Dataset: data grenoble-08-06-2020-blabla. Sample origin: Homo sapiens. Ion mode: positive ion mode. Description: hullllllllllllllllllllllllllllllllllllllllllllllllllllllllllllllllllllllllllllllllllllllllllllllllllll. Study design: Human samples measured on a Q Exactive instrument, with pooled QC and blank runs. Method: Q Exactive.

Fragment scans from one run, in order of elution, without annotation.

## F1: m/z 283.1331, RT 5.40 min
| mz | Intensity |
| :-: | :-: |
| 57.071 | 7 |
| 67.056 | 9 |
| 81.072 | 8 |
| 84.046 | 25 |
| 95.087 | 6 |
| 97.009 | 7 |
| 109.067 | 100 |
| 129.068 | 9 |
| 130.052 | 49 |
| 137.062 | 60 |
| 147.079 | 8 |
| 154.088 | 14 |
| 173.042 | 9 |
| 191.052 | 27 |
| 242.065 | 13 |
| 260.074 | 9 |
| 266.105 | 12 |
| 283.131 | 9 |

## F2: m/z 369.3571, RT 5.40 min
| mz | Intensity |
| :-: | :-: |
| 57.071 | 7 |
| 67.056 | 7 |
| 69.072 | 9 |
| 81.072 | 18 |
| 83.088 | 8 |
| 93.072 | 8 |
| 95.087 | 18 |
| 105.072 | 8 |
| 107.088 | 8 |
| 109.103 | 19 |
| 119.087 | 8 |
| 133.103 | 8 |
| 135.119 | 14 |
| 147.119 | 23 |
| 149.135 | 8 |
| 161.135 | 16 |
| 186.025 | 11 |
| 369.357 | 100 |

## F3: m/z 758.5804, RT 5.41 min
| mz | Intensity |
| :-: | :-: |
| 60.082 | 8 |
| 71.075 | 4 |
| 86.098 | 39 |
| 98.986 | 3 |
| 104.109 | 2 |
| 125.002 | 23 |
| 184.076 | 100 |
| 758.579 | 70 |

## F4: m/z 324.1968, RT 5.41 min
| mz | Intensity |
| :-: | :-: |
| 83.062 | 6 |
| 84.046 | 37 |
| 91.056 | 14 |
| 116.073 | 4 |
| 136.078 | 10 |
| 143.084 | 11 |
| 144.068 | 100 |
| 161.094 | 2 |
| 247.111 | 4 |
| 262.111 | 10 |
| 279.138 | 66 |

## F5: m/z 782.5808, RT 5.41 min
| mz | Intensity |
| :-: | :-: |
| 60.082 | 10 |
| 71.075 | 4 |
| 86.098 | 44 |
| 98.986 | 3 |
| 104.109 | 2 |
| 125.002 | 27 |
| 184.076 | 100 |
| 782.580 | 62 |

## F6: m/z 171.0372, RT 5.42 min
| mz | Intensity |
| :-: | :-: |
| 55.056 | 13 |
| 69.072 | 6 |
| 72.046 | 66 |
| 78.999 | 17 |
| 83.087 | 19 |
| 84.046 | 6 |
| 88.954 | 5 |
| 89.073 | 81 |
| 93.072 | 8 |
| 97.010 | 84 |
| 107.087 | 7 |
| 120.026 | 47 |
| 125.963 | 4 |
| 130.010 | 41 |
| 146.963 | 4 |
| 148.021 | 100 |
| 148.979 | 15 |
| 171.037 | 7 |

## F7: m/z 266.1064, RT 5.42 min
| mz | Intensity |
| :-: | :-: |
| 55.019 | 4 |
| 73.030 | 5 |
| 91.056 | 2 |
| 101.025 | 18 |
| 103.056 | 6 |
| 120.083 | 100 |
| 130.052 | 5 |
| 131.052 | 3 |
| 149.062 | 2 |
| 166.089 | 22 |
| 174.094 | 2 |
| 184.078 | 3 |
| 202.089 | 25 |
| 220.100 | 15 |
| 230.084 | 4 |
| 248.095 | 14 |
| 266.106 | 5 |

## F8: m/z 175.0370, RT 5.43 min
| mz | Intensity |
| :-: | :-: |
| 56.051 | 5 |
| 58.067 | 4 |
| 60.057 | 6 |
| 62.983 | 9 |
| 70.067 | 10 |
| 72.083 | 12 |
| 85.030 | 8 |
| 86.062 | 10 |
| 87.046 | 4 |
| 88.023 | 8 |
| 116.073 | 5 |
| 125.004 | 11 |
| 129.050 | 5 |
| 130.035 | 5 |
| 130.052 | 43 |
| 147.115 | 9 |
| 151.941 | 9 |
| 175.037 | 100 |

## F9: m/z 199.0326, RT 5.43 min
| mz | Intensity |
| :-: | :-: |
| 55.056 | 2 |
| 55.936 | 3 |
| 72.046 | 2 |
| 74.098 | 24 |
| 78.999 | 7 |
| 97.010 | 21 |
| 100.078 | 8 |
| 106.994 | 31 |
| 125.005 | 100 |
| 128.953 | 5 |
| 130.010 | 4 |
| 146.964 | 5 |
| 148.021 | 7 |
| 158.005 | 42 |
| 158.964 | 3 |
| 176.016 | 40 |
| 176.975 | 2 |

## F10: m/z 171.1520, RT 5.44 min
| mz | Intensity |
| :-: | :-: |
| 55.020 | 10 |
| 55.056 | 15 |
| 69.072 | 5 |
| 72.046 | 56 |
| 78.999 | 15 |
| 83.087 | 18 |
| 89.073 | 67 |
| 89.942 | 5 |
| 93.072 | 4 |
| 97.010 | 80 |
| 97.067 | 12 |
| 107.952 | 5 |
| 120.026 | 39 |
| 130.010 | 35 |
| 130.968 | 8 |
| 148.021 | 94 |
| 148.979 | 25 |
| 171.152 | 100 |

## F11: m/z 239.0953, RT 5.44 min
| mz | Intensity |
| :-: | :-: |
| 55.019 | 5 |
| 69.035 | 2 |
| 79.056 | 2 |
| 91.056 | 4 |
| 93.072 | 3 |
| 105.072 | 5 |
| 119.051 | 3 |
| 119.088 | 4 |
| 133.067 | 4 |
| 147.083 | 6 |
| 161.062 | 3 |
| 165.057 | 11 |
| 175.078 | 5 |
| 177.093 | 2 |
| 179.073 | 90 |
| 193.089 | 100 |
| 221.084 | 15 |
| 239.095 | 60 |

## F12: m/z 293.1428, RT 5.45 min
| mz | Intensity |
| :-: | :-: |
| 56.051 | 3 |
| 60.046 | 3 |
| 74.062 | 6 |
| 81.072 | 3 |
| 86.062 | 11 |
| 88.041 | 6 |
| 102.057 | 4 |
| 109.067 | 3 |
| 114.057 | 8 |
| 132.068 | 43 |
| 151.078 | 8 |
| 154.065 | 9 |
| 160.063 | 57 |
| 169.089 | 6 |
| 182.060 | 5 |
| 197.084 | 100 |
| 261.116 | 8 |
| 293.142 | 23 |

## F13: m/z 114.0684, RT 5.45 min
| mz | Intensity |
| :-: | :-: |
| 68.051 | 9 |
| 69.072 | 1 |
| 70.067 | 1 |
| 72.046 | 1 |
| 72.939 | 4 |
| 73.049 | 6 |
| 79.056 | 1 |
| 86.062 | 2 |
| 86.073 | 10 |
| 87.046 | 1 |
| 90.950 | 2 |
| 91.003 | 1 |
| 91.059 | 20 |
| 96.083 | 1 |
| 97.067 | 1 |
| 100.008 | 1 |
| 104.084 | 2 |
| 114.068 | 100 |

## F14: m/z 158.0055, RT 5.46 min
| mz | Intensity |
| :-: | :-: |
| 78.999 | 11 |
| 97.010 | 41 |
| 106.994 | 26 |
| 112.114 | 3 |
| 120.026 | 3 |
| 125.005 | 100 |
| 130.010 | 3 |
| 148.021 | 10 |
| 158.005 | 2 |

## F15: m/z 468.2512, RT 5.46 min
| mz | Intensity |
| :-: | :-: |
| 67.056 | 6 |
| 79.056 | 5 |
| 81.072 | 7 |
| 93.072 | 14 |
| 95.087 | 7 |
| 119.088 | 13 |
| 121.103 | 4 |
| 123.082 | 14 |
| 137.098 | 8 |
| 141.020 | 4 |
| 175.151 | 14 |
| 185.135 | 13 |
| 203.146 | 26 |
| 221.157 | 90 |
| 239.167 | 10 |
| 257.178 | 40 |
| 275.189 | 100 |
| 433.212 | 5 |

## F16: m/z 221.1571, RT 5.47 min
| mz | Intensity |
| :-: | :-: |
| 67.056 | 29 |
| 79.056 | 29 |
| 81.072 | 33 |
| 86.098 | 26 |
| 91.056 | 27 |
| 93.072 | 76 |
| 95.087 | 27 |
| 99.082 | 16 |
| 105.072 | 11 |
| 107.087 | 17 |
| 119.088 | 27 |
| 123.082 | 26 |
| 137.098 | 12 |
| 174.987 | 13 |
| 175.151 | 30 |
| 185.135 | 22 |
| 203.146 | 44 |
| 221.157 | 100 |

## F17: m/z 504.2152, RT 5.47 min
| mz | Intensity |
| :-: | :-: |
| 68.102 | 2 |
| 81.072 | 2 |
| 141.020 | 3 |
| 151.078 | 7 |
| 153.057 | 8 |
| 154.065 | 8 |
| 169.088 | 6 |
| 182.060 | 6 |
| 185.083 | 3 |
| 197.084 | 100 |
| 261.116 | 5 |
| 293.142 | 63 |
| 310.092 | 3 |
| 311.152 | 15 |
| 328.101 | 2 |
| 328.180 | 2 |
| 346.113 | 4 |
| 504.214 | 14 |

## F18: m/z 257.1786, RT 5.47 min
| mz | Intensity |
| :-: | :-: |
| 55.056 | 12 |
| 67.056 | 11 |
| 81.072 | 13 |
| 83.087 | 11 |
| 84.046 | 17 |
| 91.056 | 10 |
| 93.072 | 22 |
| 95.087 | 16 |
| 119.087 | 19 |
| 123.082 | 18 |
| 130.052 | 34 |
| 137.098 | 12 |
| 144.068 | 11 |
| 175.151 | 19 |
| 185.135 | 16 |
| 203.146 | 30 |
| 221.157 | 100 |
| 257.177 | 34 |

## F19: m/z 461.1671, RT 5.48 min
| mz | Intensity |
| :-: | :-: |
| 65.040 | 24 |
| 85.030 | 4 |
| 91.056 | 7 |
| 92.051 | 49 |
| 104.051 | 7 |
| 110.062 | 13 |
| 117.059 | 37 |
| 118.067 | 100 |
| 131.062 | 17 |
| 143.063 | 10 |
| 144.070 | 6 |
| 145.078 | 76 |
| 147.094 | 6 |
| 158.049 | 7 |
| 173.073 | 56 |
| 237.036 | 83 |
| 265.043 | 96 |
| 461.166 | 59 |

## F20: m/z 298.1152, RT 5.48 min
| mz | Intensity |
| :-: | :-: |
| 85.030 | 9 |
| 88.041 | 3 |
| 91.056 | 4 |
| 115.056 | 9 |
| 117.072 | 100 |
| 145.067 | 83 |
| 174.094 | 3 |
| 202.089 | 12 |
| 209.066 | 18 |
| 234.116 | 56 |
| 257.271 | 2 |
| 298.114 | 5 |

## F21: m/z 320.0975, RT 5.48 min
| mz | Intensity |
| :-: | :-: |
| 124.042 | 1 |
| 166.050 | 15 |
| 229.107 | 2 |
| 242.105 | 2 |
| 256.098 | 66 |
| 256.121 | 8 |
| 257.103 | 7 |
| 284.115 | 6 |
| 302.125 | 18 |
| 303.110 | 10 |
| 320.097 | 100 |

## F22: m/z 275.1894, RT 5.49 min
| mz | Intensity |
| :-: | :-: |
| 67.056 | 10 |
| 69.072 | 10 |
| 79.056 | 9 |
| 81.072 | 14 |
| 85.030 | 16 |
| 93.072 | 24 |
| 95.088 | 18 |
| 109.103 | 8 |
| 111.083 | 9 |
| 119.087 | 14 |
| 123.082 | 12 |
| 161.135 | 12 |
| 175.151 | 14 |
| 185.135 | 13 |
| 203.146 | 29 |
| 221.157 | 100 |
| 239.168 | 12 |
| 257.178 | 37 |

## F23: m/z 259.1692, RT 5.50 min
| mz | Intensity |
| :-: | :-: |
| 67.056 | 2 |
| 83.062 | 15 |
| 84.046 | 34 |
| 95.087 | 30 |
| 101.073 | 9 |
| 113.098 | 4 |
| 129.068 | 38 |
| 130.052 | 100 |
| 130.125 | 9 |
| 147.078 | 35 |
| 241.158 | 3 |
| 242.141 | 6 |
| 259.169 | 12 |

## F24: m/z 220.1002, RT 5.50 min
| mz | Intensity |
| :-: | :-: |
| 68.051 | 6 |
| 72.046 | 4 |
| 79.056 | 8 |
| 91.056 | 10 |
| 103.056 | 11 |
| 105.072 | 58 |
| 107.051 | 12 |
| 120.083 | 15 |
| 129.072 | 12 |
| 130.067 | 13 |
| 131.051 | 9 |
| 144.083 | 4 |
| 146.099 | 16 |
| 156.083 | 12 |
| 174.094 | 90 |
| 174.988 | 3 |
| 176.073 | 3 |
| 220.100 | 100 |

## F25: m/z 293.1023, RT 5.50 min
| mz | Intensity |
| :-: | :-: |
| 56.051 | 4 |
| 60.046 | 5 |
| 62.983 | 4 |
| 74.062 | 9 |
| 86.062 | 16 |
| 88.041 | 10 |
| 102.057 | 7 |
| 114.057 | 13 |
| 132.068 | 72 |
| 158.968 | 2 |
| 160.063 | 100 |
| 197.084 | 9 |
| 247.097 | 5 |
| 293.102 | 47 |

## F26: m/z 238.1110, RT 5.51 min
| mz | Intensity |
| :-: | :-: |
| 53.040 | 3 |
| 120.083 | 100 |
| 127.078 | 2 |
| 166.089 | 12 |
| 192.105 | 40 |
| 238.112 | 3 |

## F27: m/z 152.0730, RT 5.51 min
| mz | Intensity |
| :-: | :-: |
| 88.006 | 7 |
| 92.051 | 2 |
| 97.011 | 5 |
| 110.062 | 86 |
| 111.022 | 2 |
| 111.046 | 3 |
| 134.062 | 3 |
| 152.073 | 100 |

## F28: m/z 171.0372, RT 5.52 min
| mz | Intensity |
| :-: | :-: |
| 55.056 | 10 |
| 72.046 | 53 |
| 78.999 | 14 |
| 83.087 | 13 |
| 84.046 | 4 |
| 88.954 | 3 |
| 89.073 | 62 |
| 97.010 | 85 |
| 102.015 | 4 |
| 120.026 | 42 |
| 125.099 | 3 |
| 130.010 | 35 |
| 130.052 | 5 |
| 130.969 | 5 |
| 143.042 | 3 |
| 148.021 | 100 |
| 148.979 | 16 |
| 171.037 | 7 |

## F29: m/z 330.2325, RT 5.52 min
| mz | Intensity |
| :-: | :-: |
| 55.056 | 2 |
| 59.051 | 2 |
| 60.082 | 10 |
| 67.056 | 31 |
| 81.072 | 3 |
| 83.087 | 3 |
| 85.030 | 31 |
| 107.087 | 1 |
| 109.103 | 56 |
| 127.114 | 24 |
| 141.129 | 3 |
| 144.104 | 4 |
| 145.052 | 2 |
| 169.124 | 3 |
| 271.158 | 3 |
| 330.232 | 100 |

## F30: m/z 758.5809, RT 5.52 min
| mz | Intensity |
| :-: | :-: |
| 60.082 | 8 |
| 71.075 | 4 |
| 86.098 | 38 |
| 98.986 | 3 |
| 104.109 | 3 |
| 125.002 | 25 |
| 184.076 | 100 |
| 758.579 | 64 |

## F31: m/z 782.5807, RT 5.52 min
| mz | Intensity |
| :-: | :-: |
| 60.082 | 10 |
| 71.075 | 5 |
| 86.098 | 41 |
| 98.986 | 4 |
| 104.109 | 3 |
| 125.002 | 27 |
| 184.076 | 100 |
| 782.580 | 64 |

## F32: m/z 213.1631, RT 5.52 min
| mz | Intensity |
| :-: | :-: |
| 55.056 | 11 |
| 72.083 | 89 |
| 84.083 | 7 |
| 86.098 | 45 |
| 88.077 | 9 |
| 93.072 | 7 |
| 95.087 | 7 |
| 100.078 | 8 |
| 107.051 | 6 |
| 107.087 | 5 |
| 114.093 | 12 |
| 135.119 | 5 |
| 140.145 | 36 |
| 153.057 | 12 |
| 168.141 | 25 |
| 185.168 | 30 |
| 195.141 | 6 |
| 213.163 | 100 |

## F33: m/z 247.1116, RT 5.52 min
| mz | Intensity |
| :-: | :-: |
| 118.067 | 9 |
| 130.067 | 40 |
| 132.083 | 18 |
| 142.067 | 4 |
| 144.083 | 8 |
| 146.062 | 41 |
| 159.094 | 100 |
| 160.078 | 4 |
| 169.079 | 3 |
| 170.062 | 17 |
| 184.078 | 4 |
| 187.089 | 13 |
| 188.073 | 97 |
| 201.105 | 85 |
| 205.100 | 22 |
| 211.089 | 3 |
| 229.101 | 12 |
| 247.111 | 9 |

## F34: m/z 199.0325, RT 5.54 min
| mz | Intensity |
| :-: | :-: |
| 74.098 | 20 |
| 78.999 | 8 |
| 93.072 | 10 |
| 97.009 | 22 |
| 100.078 | 6 |
| 106.994 | 33 |
| 111.046 | 4 |
| 125.005 | 100 |
| 128.953 | 4 |
| 135.082 | 23 |
| 139.077 | 8 |
| 146.964 | 5 |
| 148.021 | 8 |
| 153.093 | 36 |
| 158.005 | 39 |
| 163.077 | 5 |
| 176.016 | 35 |
| 181.088 | 44 |

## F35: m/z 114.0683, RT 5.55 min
| mz | Intensity |
| :-: | :-: |
| 58.067 | 1 |
| 68.051 | 9 |
| 69.035 | 1 |
| 69.072 | 1 |
| 70.067 | 1 |
| 72.046 | 1 |
| 72.082 | 1 |
| 72.939 | 4 |
| 73.049 | 7 |
| 79.056 | 1 |
| 86.062 | 1 |
| 86.073 | 11 |
| 90.949 | 2 |
| 91.003 | 2 |
| 91.059 | 22 |
| 96.083 | 1 |
| 104.084 | 3 |
| 114.068 | 100 |

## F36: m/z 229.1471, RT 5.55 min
| mz | Intensity |
| :-: | :-: |
| 67.056 | 9 |
| 69.072 | 7 |
| 79.056 | 7 |
| 81.072 | 27 |
| 91.056 | 12 |
| 97.067 | 7 |
| 105.072 | 17 |
| 107.087 | 6 |
| 119.087 | 16 |
| 121.103 | 11 |
| 123.119 | 16 |
| 133.103 | 6 |
| 147.119 | 65 |
| 157.103 | 14 |
| 165.130 | 31 |
| 175.114 | 17 |
| 193.125 | 9 |
| 229.146 | 100 |

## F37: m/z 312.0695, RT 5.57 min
| mz | Intensity |
| :-: | :-: |
| 60.082 | 6 |
| 67.056 | 8 |
| 81.072 | 8 |
| 85.030 | 65 |
| 93.059 | 6 |
| 94.067 | 20 |
| 104.051 | 7 |
| 108.046 | 16 |
| 123.119 | 22 |
| 150.057 | 22 |
| 152.073 | 9 |
| 160.089 | 8 |
| 166.052 | 8 |
| 178.064 | 8 |
| 188.084 | 6 |
| 214.020 | 22 |
| 253.147 | 6 |
| 312.069 | 100 |

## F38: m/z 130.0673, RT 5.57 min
| mz | Intensity |
| :-: | :-: |
| 60.988 | 1 |
| 70.067 | 1 |
| 78.999 | 4 |
| 84.046 | 13 |
| 84.083 | 17 |
| 97.010 | 37 |
| 103.056 | 2 |
| 112.078 | 1 |
| 120.026 | 13 |
| 125.004 | 1 |
| 130.067 | 100 |

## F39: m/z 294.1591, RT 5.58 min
| mz | Intensity |
| :-: | :-: |
| 69.035 | 100 |
| 87.046 | 98 |
| 105.057 | 27 |
| 120.083 | 4 |
| 132.068 | 2 |
| 133.071 | 2 |
| 155.072 | 23 |
| 160.062 | 4 |
| 161.066 | 6 |
| 173.083 | 34 |
| 191.094 | 32 |
| 248.055 | 2 |
| 259.121 | 14 |
| 277.132 | 13 |

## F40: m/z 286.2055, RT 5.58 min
| mz | Intensity |
| :-: | :-: |
| 55.056 | 2 |
| 60.082 | 11 |
| 85.030 | 100 |
| 97.103 | 3 |
| 144.104 | 2 |
| 227.131 | 7 |
| 286.205 | 64 |

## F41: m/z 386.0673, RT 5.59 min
| mz | Intensity |
| :-: | :-: |
| 53.040 | 3 |
| 80.051 | 3 |
| 97.067 | 2 |
| 108.046 | 4 |
| 109.067 | 3 |
| 110.062 | 20 |
| 121.054 | 5 |
| 126.057 | 42 |
| 138.057 | 30 |
| 139.064 | 3 |
| 154.052 | 14 |
| 156.068 | 14 |
| 185.055 | 19 |
| 202.020 | 2 |
| 290.078 | 3 |
| 307.081 | 7 |
| 322.107 | 5 |
| 386.067 | 100 |

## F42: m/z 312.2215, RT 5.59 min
| mz | Intensity |
| :-: | :-: |
| 60.083 | 10 |
| 67.056 | 8 |
| 81.072 | 9 |
| 85.030 | 100 |
| 93.072 | 8 |
| 94.067 | 18 |
| 95.087 | 8 |
| 104.051 | 7 |
| 108.046 | 16 |
| 123.119 | 23 |
| 150.057 | 23 |
| 152.073 | 8 |
| 160.089 | 7 |
| 166.052 | 8 |
| 178.064 | 7 |
| 214.020 | 21 |
| 253.148 | 8 |
| 312.221 | 92 |

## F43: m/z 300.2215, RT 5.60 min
| mz | Intensity |
| :-: | :-: |
| 60.082 | 9 |
| 69.072 | 13 |
| 85.030 | 100 |
| 111.119 | 8 |
| 139.114 | 10 |
| 241.147 | 10 |
| 300.221 | 75 |

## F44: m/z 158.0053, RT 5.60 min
| mz | Intensity |
| :-: | :-: |
| 78.999 | 12 |
| 97.009 | 43 |
| 106.994 | 24 |
| 112.114 | 3 |
| 120.026 | 4 |
| 125.005 | 100 |
| 130.010 | 3 |
| 130.067 | 2 |
| 148.021 | 10 |
| 158.005 | 2 |

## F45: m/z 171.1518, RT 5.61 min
| mz | Intensity |
| :-: | :-: |
| 55.056 | 12 |
| 72.046 | 50 |
| 78.999 | 18 |
| 83.087 | 15 |
| 84.046 | 4 |
| 89.073 | 63 |
| 89.942 | 5 |
| 97.009 | 84 |
| 102.015 | 5 |
| 107.952 | 5 |
| 120.026 | 39 |
| 125.963 | 5 |
| 130.010 | 34 |
| 130.968 | 10 |
| 143.042 | 4 |
| 148.021 | 100 |
| 148.979 | 28 |
| 171.152 | 91 |

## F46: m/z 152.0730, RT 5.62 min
| mz | Intensity |
| :-: | :-: |
| 88.006 | 9 |
| 92.051 | 2 |
| 93.035 | 2 |
| 97.011 | 8 |
| 110.062 | 86 |
| 111.022 | 5 |
| 111.046 | 3 |
| 115.966 | 2 |
| 134.062 | 3 |
| 152.073 | 100 |

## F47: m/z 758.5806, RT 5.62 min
| mz | Intensity |
| :-: | :-: |
| 60.082 | 8 |
| 71.075 | 3 |
| 86.098 | 37 |
| 98.986 | 3 |
| 104.109 | 3 |
| 125.002 | 23 |
| 184.076 | 100 |
| 758.579 | 61 |

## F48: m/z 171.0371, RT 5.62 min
| mz | Intensity |
| :-: | :-: |
| 55.056 | 12 |
| 72.046 | 51 |
| 78.999 | 15 |
| 83.087 | 15 |
| 84.046 | 4 |
| 88.954 | 3 |
| 89.073 | 56 |
| 89.942 | 3 |
| 97.009 | 81 |
| 120.026 | 40 |
| 125.963 | 4 |
| 130.010 | 37 |
| 130.052 | 3 |
| 130.968 | 4 |
| 143.042 | 3 |
| 148.021 | 100 |
| 148.979 | 17 |
| 171.037 | 9 |

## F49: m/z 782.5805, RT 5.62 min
| mz | Intensity |
| :-: | :-: |
| 60.082 | 8 |
| 71.075 | 4 |
| 86.098 | 42 |
| 98.986 | 3 |
| 104.109 | 2 |
| 125.002 | 25 |
| 184.076 | 100 |
| 782.580 | 67 |

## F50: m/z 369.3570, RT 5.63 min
| mz | Intensity |
| :-: | :-: |
| 57.071 | 7 |
| 67.056 | 12 |
| 69.072 | 10 |
| 81.072 | 19 |
| 83.087 | 10 |
| 93.072 | 10 |
| 95.087 | 20 |
| 105.072 | 11 |
| 107.087 | 10 |
| 109.103 | 21 |
| 119.087 | 7 |
| 121.103 | 7 |
| 123.119 | 6 |
| 133.103 | 11 |
| 135.119 | 14 |
| 147.119 | 27 |
| 161.135 | 19 |
| 369.356 | 100 |

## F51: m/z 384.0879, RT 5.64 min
| mz | Intensity |
| :-: | :-: |
| 92.051 | 2 |
| 107.075 | 3 |
| 122.062 | 8 |
| 136.041 | 2 |
| 138.057 | 100 |
| 152.073 | 4 |
| 153.081 | 20 |
| 154.052 | 5 |
| 167.006 | 2 |
| 168.068 | 4 |
| 200.040 | 80 |
| 384.088 | 13 |

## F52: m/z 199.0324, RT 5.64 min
| mz | Intensity |
| :-: | :-: |
| 55.936 | 3 |
| 74.098 | 20 |
| 78.999 | 8 |
| 97.010 | 22 |
| 100.078 | 6 |
| 106.994 | 36 |
| 125.005 | 100 |
| 128.953 | 5 |
| 130.010 | 5 |
| 135.948 | 2 |
| 146.963 | 5 |
| 148.021 | 8 |
| 158.005 | 41 |
| 158.964 | 3 |
| 176.016 | 37 |
| 199.032 | 2 |

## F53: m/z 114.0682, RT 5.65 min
| mz | Intensity |
| :-: | :-: |
| 55.056 | 1 |
| 68.051 | 8 |
| 69.072 | 1 |
| 70.067 | 1 |
| 72.046 | 2 |
| 72.083 | 1 |
| 72.939 | 3 |
| 73.049 | 6 |
| 81.998 | 1 |
| 86.062 | 1 |
| 86.073 | 10 |
| 90.949 | 1 |
| 91.003 | 2 |
| 91.059 | 21 |
| 96.046 | 1 |
| 96.083 | 1 |
| 104.084 | 2 |
| 114.068 | 100 |

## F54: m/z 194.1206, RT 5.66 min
| mz | Intensity |
| :-: | :-: |
| 58.067 | 19 |
| 82.935 | 2 |
| 107.051 | 5 |
| 109.961 | 2 |
| 135.046 | 61 |
| 135.118 | 1 |
| 138.068 | 3 |
| 141.973 | 6 |
| 149.062 | 2 |
| 152.073 | 1 |
| 170.975 | 7 |
| 194.120 | 100 |

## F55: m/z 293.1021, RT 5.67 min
| mz | Intensity |
| :-: | :-: |
| 56.051 | 4 |
| 60.046 | 4 |
| 69.016 | 3 |
| 74.062 | 10 |
| 86.062 | 16 |
| 88.041 | 10 |
| 102.057 | 6 |
| 104.072 | 2 |
| 114.057 | 15 |
| 132.068 | 74 |
| 160.063 | 100 |
| 247.095 | 3 |
| 293.102 | 41 |

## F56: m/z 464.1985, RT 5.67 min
| mz | Intensity |
| :-: | :-: |
| 69.072 | 5 |
| 84.083 | 5 |
| 86.098 | 4 |
| 112.078 | 6 |
| 115.056 | 5 |
| 137.062 | 27 |
| 143.051 | 9 |
| 147.082 | 2 |
| 151.102 | 2 |
| 160.054 | 6 |
| 161.062 | 3 |
| 171.046 | 7 |
| 175.078 | 7 |
| 188.050 | 3 |
| 203.073 | 100 |
| 288.163 | 61 |
| 297.128 | 5 |
| 464.197 | 100 |

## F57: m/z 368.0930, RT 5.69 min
| mz | Intensity |
| :-: | :-: |
| 65.040 | 10 |
| 69.022 | 2 |
| 92.051 | 79 |
| 94.067 | 3 |
| 122.062 | 28 |
| 137.049 | 2 |
| 138.057 | 4 |
| 140.073 | 7 |
| 152.073 | 31 |
| 154.033 | 2 |
| 170.083 | 3 |
| 184.045 | 28 |
| 185.055 | 4 |
| 320.088 | 2 |
| 368.093 | 100 |

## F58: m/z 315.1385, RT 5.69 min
| mz | Intensity |
| :-: | :-: |
| 199.089 | 9 |
| 199.126 | 12 |
| 210.095 | 29 |
| 212.097 | 25 |
| 213.106 | 14 |
| 224.110 | 11 |
| 226.113 | 6 |
| 227.121 | 100 |
| 240.093 | 10 |
| 241.135 | 6 |
| 253.137 | 11 |
| 255.116 | 52 |
| 269.132 | 38 |
| 270.116 | 11 |
| 272.120 | 16 |
| 287.143 | 72 |
| 297.128 | 70 |
| 315.138 | 90 |

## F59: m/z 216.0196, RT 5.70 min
| mz | Intensity |
| :-: | :-: |
| 137.019 | 2 |
| 151.941 | 2 |
| 165.014 | 17 |
| 166.022 | 36 |
| 216.020 | 100 |

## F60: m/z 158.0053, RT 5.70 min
| mz | Intensity |
| :-: | :-: |
| 78.999 | 11 |
| 97.010 | 41 |
| 106.994 | 24 |
| 112.114 | 3 |
| 120.026 | 4 |
| 125.005 | 100 |
| 130.010 | 4 |
| 148.021 | 10 |
| 158.006 | 2 |
